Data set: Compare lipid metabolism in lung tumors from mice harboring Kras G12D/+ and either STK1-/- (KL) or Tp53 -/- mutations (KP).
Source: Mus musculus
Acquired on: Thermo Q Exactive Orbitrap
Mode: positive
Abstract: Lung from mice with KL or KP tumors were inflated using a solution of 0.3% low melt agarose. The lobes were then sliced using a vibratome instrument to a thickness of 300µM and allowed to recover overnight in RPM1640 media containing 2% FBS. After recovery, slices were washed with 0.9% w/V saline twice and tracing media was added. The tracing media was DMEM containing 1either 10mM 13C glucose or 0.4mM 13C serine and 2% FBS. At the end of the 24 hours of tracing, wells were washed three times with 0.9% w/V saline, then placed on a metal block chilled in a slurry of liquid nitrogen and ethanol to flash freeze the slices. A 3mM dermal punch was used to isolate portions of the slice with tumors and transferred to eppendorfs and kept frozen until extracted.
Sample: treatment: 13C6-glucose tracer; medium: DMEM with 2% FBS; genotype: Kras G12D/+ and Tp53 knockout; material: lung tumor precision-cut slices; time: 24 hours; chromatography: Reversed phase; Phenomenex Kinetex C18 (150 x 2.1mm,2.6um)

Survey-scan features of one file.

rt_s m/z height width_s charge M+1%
388 493.300 8.4e5 5 1 28
388 476.335 6.9e5 5 - -
388 474.328 6.8e5 5 - -
388 475.332 6.3e5 5 - -
388 479.345 6.2e5 5 - -
388 477.339 6.8e5 5 - -
389 542.427 3.6e6 5 1 27
389 595.286 1.7e6 5 1 26
389 313.274 1.6e6 17 1 21
389 655.316 7.8e5 5 1 34
389 555.293 4.8e6 5 1 26
389 573.304 2.4e6 5 1 27
389 558.303 1.3e6 5 1 21
390 276.290 2.5e6 5 1 17
390 356.247 1.3e6 6 1 19
391 281.245 1.1e6 5 1 15
391 660.385 8.4e5 5 1 34
391 650.403 8.4e5 5 1 33
391 383.184 6.5e5 5 1 17
391 638.403 5.0e6 5 1 32
391 498.283 2.7e6 6 1 23
393 498.400 3.2e6 5 1 26
393 524.298 2.2e6 6 1 26
393 280.263 1.5e6 10 - -
393 298.274 1.8e6 11 1 20
395 542.324 1.1e6 5 1 27
396 584.473 1.3e6 5 1 30
396 507.269 8.2e5 5 1 22
396 303.289 3.9e6 5 1 20
396 383.246 2.6e6 5 1 18
396 320.316 2.4e6 5 1 20
396 405.228 1.4e6 5 1 19
396 485.288 1.3e6 4 1 23
396 467.277 1.3e6 5 1 22
396 400.273 1.2e6 5 1 18
397 454.374 3.0e6 6 1 23
397 540.447 2.3e6 5 1 26
397 258.243 1.5e6 5 1 16
397 620.404 6.9e5 5 1 30
398 590.426 7.2e5 6 - -
